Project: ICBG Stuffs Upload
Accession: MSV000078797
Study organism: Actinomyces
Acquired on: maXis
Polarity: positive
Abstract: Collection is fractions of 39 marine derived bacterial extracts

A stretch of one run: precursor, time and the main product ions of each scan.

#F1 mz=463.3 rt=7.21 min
	92.7   9
	106.7   8
	155.1   8
	172.1   8
	183.1   8
	199.3   8
	214.1   10
	216.1   9
	226.8   9
	262.9   9
	289.2   8
	377.2   10
	421.6   8
	463.3   100

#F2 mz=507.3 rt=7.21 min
	76.5   14
	127.0   21
	171.1   11
	190.0   9
	223.0   10
	235.1   11
	286.5   11
	323.1   11
	335.2   11
	371.2   20
	381.2   11
	421.2   12
	446.3   10
	507.3   100

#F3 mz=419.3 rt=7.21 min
	49.2   7
	56.3   8
	122.5   10
	133.0   7
	142.1   9
	171.1   15
	178.2   8
	222.9   8
	280.9   8
	293.1   7
	359.2   7
	385.1   7
	417.3   8
	419.3   100

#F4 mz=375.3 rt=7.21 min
	102.9   30
	111.0   24
	161.0   22
	172.5   31
	175.0   28
	240.2   24
	243.1   26
	248.1   21
	252.4   32
	263.2   27
	265.9   26
	273.9   27
	354.9   26
	375.3   100

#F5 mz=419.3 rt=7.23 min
	129.5   4
	141.1   5
	155.1   5
	159.0   5
	171.1   4
	172.1   5
	193.0   5
	200.1   5
	293.1   7
	293.2   5
	314.3   5
	318.8   4
	333.2   13
	419.3   100

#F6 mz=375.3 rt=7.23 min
	96.7   12
	139.6   9
	150.0   11
	172.1   9
	183.3   10
	193.3   8
	227.2   10
	249.1   12
	272.9   11
	335.2   10
	337.1   9
	373.2   8
	373.2   9
	375.2   100

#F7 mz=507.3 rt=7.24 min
	111.0   30
	135.0   26
	165.1   23
	249.1   25
	251.1   25
	291.1   24
	315.2   31
	371.2   75
	377.0   35
	422.2   27
	451.7   33
	493.0   25
	507.2   27
	507.3   100

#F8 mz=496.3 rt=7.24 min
	91.0   17
	159.0   30
	172.1   27
	221.9   22
	227.0   22
	263.1   16
	268.2   16
	333.0   16
	367.2   18
	371.2   21
	397.2   17
	434.8   17
	455.2   19
	496.3   100

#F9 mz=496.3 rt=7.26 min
	159.0   47
	206.9   53
	244.9   32
	279.1   32
	291.0   39
	307.1   34
	322.9   41
	341.2   38
	341.3   36
	344.2   30
	347.2   31
	433.9   45
	494.6   43
	496.3   100

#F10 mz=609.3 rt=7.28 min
	177.1   20
	264.1   29
	267.2   29
	302.9   23
	360.9   26
	367.1   22
	372.0   24
	384.8   30
	580.8   21
	588.0   25
	591.1   23
	606.4   22
	607.3   21
	609.3   100

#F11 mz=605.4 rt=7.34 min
	198.0   23
	248.1   28
	295.9   24
	303.1   24
	305.2   27
	307.1   35
	308.9   28
	328.9   23
	343.2   23
	380.2   24
	514.2   28
	582.7   36
	605.4   100
	605.5   24

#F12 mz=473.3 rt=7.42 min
	109.1   19
	135.0   21
	183.4   19
	206.7   22
	244.9   20
	249.2   18
	301.2   19
	330.2   20
	331.3   18
	369.2   22
	417.3   19
	459.3   25
	473.3   19
	473.3   100

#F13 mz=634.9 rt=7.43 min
	50.9   48
	159.0   57
	217.1   43
	227.0   100
	235.1   40
	251.1   52
	276.0   52
	277.1   52
	405.3   41
	517.3   46
	569.3   41
	570.7   41
	573.4   41
	632.5   40

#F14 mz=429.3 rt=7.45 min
	157.0   16
	159.0   19
	173.1   14
	187.0   19
	218.1   15
	261.1   21
	269.1   15
	277.1   14
	283.2   19
	311.0   15
	311.3   16
	344.4   19
	373.3   22
	429.3   100

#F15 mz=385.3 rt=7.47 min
	97.1   14
	135.1   23
	169.1   22
	200.6   16
	206.9   15
	252.2   18
	283.2   17
	321.2   19
	324.3   18
	324.9   18
	340.3   23
	355.2   11
	372.6   11
	385.3   100

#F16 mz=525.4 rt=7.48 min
	75.2   28
	123.1   25
	127.2   29
	209.1   22
	233.1   24
	235.1   21
	267.6   24
	298.2   24
	322.9   23
	385.2   25
	392.9   23
	451.8   19
	465.4   22
	525.3   100

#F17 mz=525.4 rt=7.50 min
	184.1   24
	219.2   38
	223.1   31
	235.2   25
	240.1   28
	245.9   31
	265.2   38
	314.8   31
	342.8   26
	465.2   36
	470.8   31
	498.9   28
	525.3   100
	525.6   28

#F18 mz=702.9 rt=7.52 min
	101.1   48
	135.0   33
	159.0   60
	160.0   48
	176.7   33
	177.5   32
	227.0   100
	239.1   40
	295.9   45
	347.2   37
	362.9   56
	471.3   34
	601.6   33
	700.0   32

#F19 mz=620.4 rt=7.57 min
	50.2   39
	143.0   31
	215.0   33
	220.9   46
	264.1   39
	291.2   33
	321.9   35
	352.9   35
	377.2   38
	407.3   35
	459.3   49
	483.2   33
	617.6   36
	620.4   100

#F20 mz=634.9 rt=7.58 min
	114.9   35
	135.0   39
	158.9   40
	159.0   100
	179.1   40
	226.9   99
	279.1   35
	295.2   35
	345.1   37
	353.1   40
	367.0   38
	371.2   37
	403.3   40
	587.8   59

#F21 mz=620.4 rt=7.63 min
	107.1   48
	162.2   44
	175.1   57
	235.1   43
	298.9   48
	301.9   44
	303.5   45
	335.2   45
	373.2   44
	411.2   44
	417.3   46
	450.3   58
	527.4   54
	620.4   100

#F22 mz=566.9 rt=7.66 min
	124.1   27
	153.1   32
	159.0   74
	159.0   28
	159.1   29
	161.1   43
	161.4   31
	175.1   35
	227.0   100
	228.0   35
	292.9   28
	322.9   40
	371.1   34
	565.3   31

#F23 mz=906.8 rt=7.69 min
	109.8   32
	159.0   26
	175.1   26
	193.1   24
	217.1   20
	223.1   21
	227.0   100
	227.8   22
	348.2   21
	362.9   23
	449.2   27
	494.8   23
	690.7   35
	873.6   21

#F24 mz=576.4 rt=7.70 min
	187.1   26
	195.9   22
	222.9   29
	237.1   29
	261.3   23
	267.9   24
	284.9   27
	305.2   23
	337.2   25
	371.2   52
	379.2   24
	551.3   28
	574.5   23
	576.4   100

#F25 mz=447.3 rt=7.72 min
	129.0   43
	149.0   41
	153.8   64
	184.9   35
	203.1   40
	240.9   42
	313.1   37
	326.3   37
	326.9   42
	413.8   44
	419.2   30
	445.2   43
	447.3   55
	447.3   100

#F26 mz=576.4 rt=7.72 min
	227.0   20
	240.9   19
	241.9   18
	280.9   16
	307.1   18
	330.9   18
	366.4   16
	371.2   20
	372.2   17
	442.3   18
	464.3   18
	539.7   18
	576.4   100
	576.4   40

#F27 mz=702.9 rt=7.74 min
	133.1   18
	159.0   22
	227.0   100
	228.0   21
	247.9   19
	288.9   19
	338.9   21
	378.2   19
	387.3   21
	523.0   19
	667.8   22
	672.4   19
	700.1   20
	702.5   19

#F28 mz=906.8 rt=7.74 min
	91.0   29
	103.0   34
	227.0   100
	229.0   30
	249.1   27
	285.3   27
	311.2   31
	362.9   31
	424.8   25
	430.9   48
	477.2   27
	604.5   26
	677.2   26
	902.6   29

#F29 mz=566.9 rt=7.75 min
	132.2   18
	159.0   100
	193.2   17
	202.9   18
	226.9   61
	229.1   20
	282.3   19
	362.2   19
	371.1   17
	371.2   22
	371.2   28
	411.3   21
	564.4   22
	565.1   22

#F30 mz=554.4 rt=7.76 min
	123.0   13
	135.0   16
	137.1   14
	146.9   13
	204.1   15
	227.0   14
	230.1   15
	238.9   14
	270.9   13
	319.2   14
	481.3   12
	530.3   19
	533.3   13
	554.4   100

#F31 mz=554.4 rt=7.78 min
	137.1   20
	166.1   36
	170.1   17
	226.9   22
	259.1   19
	273.1   18
	280.0   22
	395.9   18
	430.3   16
	489.4   15
	503.3   17
	512.3   19
	552.6   20
	554.4   100

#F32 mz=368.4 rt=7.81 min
	72.9   15
	90.8   9
	133.1   11
	163.1   13
	184.9   12
	207.9   12
	234.7   8
	243.0   10
	299.2   14
	324.3   9
	345.3   14
	368.2   9
	368.4   100
	368.5   10

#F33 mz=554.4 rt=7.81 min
	107.0   12
	144.1   17
	155.1   12
	159.0   12
	173.1   13
	195.1   15
	207.1   12
	226.9   12
	236.9   11
	262.1   11
	424.8   11
	434.9   11
	494.4   14
	554.4   100

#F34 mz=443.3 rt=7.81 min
	113.4   16
	139.9   15
	221.1   17
	251.2   23
	268.9   19
	305.2   30
	342.9   15
	385.1   16
	429.0   4
	441.3   18
	443.1   18
	443.3   15
	443.3   100
	443.4   29

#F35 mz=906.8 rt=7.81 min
	135.0   34
	159.0   29
	165.1   40
	227.0   100
	267.1   32
	294.9   32
	311.3   33
	362.9   58
	385.2   34
	465.3   40
	494.4   32
	595.9   41
	638.9   35
	888.4   40

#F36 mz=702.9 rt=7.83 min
	49.2   24
	120.8   26
	156.6   21
	159.0   37
	160.0   21
	227.0   100
	229.0   22
	233.1   27
	362.9   23
	372.2   29
	417.4   24
	430.9   23
	431.4   28
	564.8   23

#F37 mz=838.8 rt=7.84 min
	124.7   17
	130.1   18
	133.1   16
	159.0   18
	184.8   15
	227.0   100
	333.3   15
	345.2   17
	362.9   33
	422.3   15
	430.9   25
	533.4   16
	545.8   16
	575.3   19

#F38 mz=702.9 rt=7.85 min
	120.3   19
	159.0   72
	206.4   23
	216.9   21
	227.0   100
	228.0   29
	295.0   24
	329.2   19
	362.9   25
	461.3   26
	607.1   22
	699.6   34
	700.8   20
	701.0   21

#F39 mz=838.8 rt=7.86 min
	85.8   20
	173.1   22
	226.9   100
	228.0   20
	257.0   24
	291.9   23
	298.9   21
	337.6   22
	362.9   40
	371.3   21
	405.3   20
	430.9   23
	583.7   24
	815.2   24

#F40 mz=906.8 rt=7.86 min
	93.1   19
	135.0   32
	159.0   76
	177.0   19
	226.9   100
	301.2   19
	362.9   48
	430.9   38
	519.4   19
	573.3   19
	681.8   22
	900.9   24
	903.1   19
	904.6   19

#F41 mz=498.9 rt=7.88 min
	111.1   27
	155.3   36
	159.0   100
	159.0   21
	162.9   31
	182.9   22
	226.9   23
	230.9   23
	367.0   23
	401.8   23
	403.2   30
	439.3   25
	496.9   25
	497.3   25

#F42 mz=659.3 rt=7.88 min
	129.0   9
	159.0   9
	227.0   7
	289.6   8
	385.2   8
	389.3   7
	419.2   8
	439.3   10
	495.3   14
	621.9   7
	636.1   9
	639.7   9
	659.3   100
	659.4   8

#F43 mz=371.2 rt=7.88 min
	193.2   46
	240.9   13
	272.0   28
	327.2   14
	341.1   36
	366.1   29
	368.4   86
	368.5   46
	369.2   18
	369.4   22
	369.4   100
	371.1   22

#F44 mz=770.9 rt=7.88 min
	135.0   29
	136.1   27
	158.9   36
	159.0   60
	226.9   100
	227.0   25
	229.0   29
	230.0   26
	263.1   24
	268.9   25
	326.1   33
	362.9   39
	659.3   45
	686.7   30

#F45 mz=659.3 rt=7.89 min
	138.0   2
	186.1   2
	391.2   5
	392.2   3
	409.2   2
	483.8   2
	559.3   2
	599.4   2
	639.4   3
	655.6   2
	656.5   3
	659.2   2
	659.3   100
	659.6   3

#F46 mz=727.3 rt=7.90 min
	177.1   5
	185.9   5
	251.1   5
	252.9   5
	409.8   6
	508.6   6
	659.3   100
	660.3   33
	660.7   5
	661.3   11
	666.1   5
	685.4   5
	686.5   9
	725.5   7

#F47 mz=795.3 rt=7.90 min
	45.6   10
	181.1   10
	226.9   14
	252.9   8
	309.2   8
	566.8   9
	659.3   100
	660.3   29
	661.3   13
	669.1   9
	670.9   9
	700.5   8
	727.3   17
	728.3   10

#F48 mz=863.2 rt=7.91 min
	103.1   26
	134.0   24
	159.0   52
	184.9   30
	215.9   23
	226.9   98
	449.7   28
	466.9   23
	470.2   23
	520.9   25
	632.3   23
	659.3   100
	660.3   47
	727.3   27

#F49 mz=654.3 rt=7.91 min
	147.1   29
	181.0   18
	239.1   15
	262.0   17
	337.0   34
	338.0   18
	377.3   15
	393.1   29
	525.2   29
	581.2   100
	582.2   51
	629.4   18
	637.3   24
	638.3   15

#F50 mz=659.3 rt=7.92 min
	159.0   5
	184.9   13
	226.9   9
	278.2   6
	305.3   5
	391.2   8
	439.2   6
	495.2   7
	495.3   5
	583.8   5
	656.6   7
	657.4   6
	659.1   6
	659.3   100

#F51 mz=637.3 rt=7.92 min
	114.2   15
	147.1   29
	226.9   28
	227.0   16
	275.3   15
	337.0   100
	338.0   27
	393.1   43
	431.4   14
	469.1   19
	525.2   59
	526.2   18
	581.2   61
	582.2   38

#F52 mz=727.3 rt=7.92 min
	135.0   22
	145.2   23
	184.9   26
	264.9   20
	293.3   22
	340.3   22
	444.2   26
	659.3   100
	660.3   27
	661.3   26
	678.8   20
	685.4   42
	686.4   26
	727.4   22

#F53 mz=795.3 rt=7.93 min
	113.1   35
	227.0   50
	301.2   34
	301.7   33
	352.8   26
	362.9   27
	398.9   26
	417.3   25
	531.4   27
	634.9   29
	659.3   100
	660.3   59
	795.5   30
	795.6   27

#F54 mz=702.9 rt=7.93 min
	150.9   12
	153.1   12
	159.0   38
	219.1   12
	227.0   70
	298.0   12
	333.3   11
	627.9   13
	659.3   100
	660.3   60
	661.3   42
	671.4   11
	699.5   13
	702.9   14

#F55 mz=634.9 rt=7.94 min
	63.0   26
	152.6   24
	159.0   67
	223.9   32
	227.0   100
	235.1   23
	326.2   23
	337.0   43
	458.3   24
	525.2   32
	566.4   28
	581.3   34
	599.4   30
	610.4   30

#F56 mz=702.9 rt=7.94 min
	80.0   17
	159.0   20
	196.8   14
	226.9   100
	228.0   15
	279.2   16
	317.2   14
	323.2   15
	362.9   15
	371.2   21
	401.3   15
	659.3   33
	660.3   15
	700.4   18

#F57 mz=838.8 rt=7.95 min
	104.1   17
	120.1   15
	159.0   25
	226.9   100
	293.2   15
	362.9   32
	430.9   18
	498.9   13
	545.4   15
	588.9   13
	625.6   16
	696.7   15
	772.8   13
	805.1   13

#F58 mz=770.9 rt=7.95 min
	52.6   13
	91.0   14
	109.1   13
	113.1   16
	158.1   15
	159.0   37
	227.0   100
	227.0   13
	241.0   13
	248.1   15
	298.9   16
	354.9   14
	437.2   14
	738.5   14

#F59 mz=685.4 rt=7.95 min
	201.0   20
	213.0   21
	263.1   32
	313.1   22
	330.1   23
	343.2   21
	345.8   23
	359.0   21
	371.2   22
	495.4   28
	521.8   21
	683.4   34
	683.6   33
	685.4   100

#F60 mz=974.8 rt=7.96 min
	91.0   26
	95.0   27
	138.1   26
	159.0   21
	226.9   100
	229.0   20
	362.9   42
	371.2   21
	430.9   48
	434.9   38
	469.8   22
	476.0   21
	498.9   21
	799.7   21
